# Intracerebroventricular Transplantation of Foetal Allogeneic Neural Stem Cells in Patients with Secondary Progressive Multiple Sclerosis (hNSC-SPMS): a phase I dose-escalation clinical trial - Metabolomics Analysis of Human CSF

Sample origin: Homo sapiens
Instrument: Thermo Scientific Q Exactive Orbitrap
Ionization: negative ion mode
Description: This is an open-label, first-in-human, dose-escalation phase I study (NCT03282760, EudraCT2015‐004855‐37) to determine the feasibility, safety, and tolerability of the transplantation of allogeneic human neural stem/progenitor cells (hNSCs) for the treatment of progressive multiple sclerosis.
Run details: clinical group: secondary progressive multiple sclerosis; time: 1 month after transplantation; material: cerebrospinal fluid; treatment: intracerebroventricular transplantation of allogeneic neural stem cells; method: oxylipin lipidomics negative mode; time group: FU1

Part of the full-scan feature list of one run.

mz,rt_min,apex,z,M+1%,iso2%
237.0994,1.71,2.7e4,-,-,-
207.1247,1.71,2.5e4,-,-,-
137.0710,1.72,1.9e5,-,-,-
165.0662,1.72,9.4e4,-,-,-
157.0611,1.72,4.8e4,-,-,-
129.0658,1.72,4.1e4,-,-,-
224.1040,1.72,3.6e4,-,-,-
255.1353,1.72,3.4e4,-,-,-
185.0926,1.72,3.3e4,-,-,-
135.0666,1.72,2.7e4,-,-,-
232.9757,1.72,2.5e4,-,-,-
122.0237,1.72,2.5e4,-,-,-
346.8803,1.72,2.3e4,-,-,-
283.2647,1.72,2.2e4,-,-,-
122.0600,1.72,2.2e4,-,-,-
218.0934,1.73,4.0e4,-,-,-
112.0504,1.73,3.1e4,-,-,-
190.0617,1.73,2.8e4,-,-,-
215.8684,1.73,2.6e4,-,-,-
123.9454,1.73,3.6e4,-,-,-
164.9304,1.74,5.7e4,-,-,-
129.0295,1.74,2.2e4,-,-,-
151.0392,1.75,4.6e4,-,-,-
257.9138,1.75,4.5e4,-,-,-
152.0820,1.75,4.0e4,-,-,-
278.8536,1.75,3.7e4,-,-,-
205.0728,1.75,3.1e4,-,-,-
149.0348,1.75,2.9e4,-,-,-
207.9309,1.75,2.5e5,-,-,-
102.9475,1.75,1.1e5,-,-,-
307.8563,1.75,8.2e4,-,-,-
127.0138,1.75,3.4e4,-,-,-
309.8567,1.75,2.9e4,-,-,-
235.9261,1.76,2.1e5,-,-,-
235.9445,1.76,1.8e5,-,-,-
310.8549,1.76,4.1e4,-,-,-
120.0192,1.76,3.0e4,-,-,-
166.9098,1.77,2.4e4,-,-,-
179.9357,1.77,1.4e5,-,-,-
154.0977,1.77,4.0e4,-,-,-
